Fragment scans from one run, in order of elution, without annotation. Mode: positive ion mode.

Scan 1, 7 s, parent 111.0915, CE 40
[(111.092, 1.00); (70.065, 0.15)]

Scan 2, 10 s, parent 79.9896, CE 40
[(76.597, 1.00); (56.134, 0.83); (53.022, 0.76)]

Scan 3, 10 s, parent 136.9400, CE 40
[(109.076, 1.00); (96.671, 0.83); (76.400, 0.78); (73.547, 0.72)]

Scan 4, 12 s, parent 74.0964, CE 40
[(65.010, 1.00)]

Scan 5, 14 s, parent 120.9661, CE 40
[(79.499, 0.21); (74.078, 1.00); (74.072, 0.41); (60.224, 0.17); (52.446, 0.20)]

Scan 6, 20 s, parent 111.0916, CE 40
[(111.092, 1.00); (70.065, 0.15)]

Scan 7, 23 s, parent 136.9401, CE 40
[(93.993, 0.98); (86.294, 1.00); (75.135, 1.00); (63.967, 0.87); (57.344, 0.88); (52.174, 0.76)]

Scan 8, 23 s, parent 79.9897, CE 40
[(68.289, 0.99); (59.534, 1.00); (57.616, 0.94)]

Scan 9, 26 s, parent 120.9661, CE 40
[(75.875, 0.15); (74.079, 1.00)]

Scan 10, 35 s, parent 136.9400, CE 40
[(73.100, 1.00); (69.937, 0.86); (55.992, 0.77)]

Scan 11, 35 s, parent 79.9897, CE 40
[(67.172, 0.93); (66.897, 0.93); (58.036, 0.95); (54.304, 1.00)]

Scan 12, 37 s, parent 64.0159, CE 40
[(62.237, 1.00)]

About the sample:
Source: Mus musculus
MS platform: Thermo Q Exactive Orbitrap
Material: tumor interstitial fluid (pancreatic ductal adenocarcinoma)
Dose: 100 mg/kg
Time: 2 hours after treatment
Treatment: arginase inhibitor CB-1158
Sample: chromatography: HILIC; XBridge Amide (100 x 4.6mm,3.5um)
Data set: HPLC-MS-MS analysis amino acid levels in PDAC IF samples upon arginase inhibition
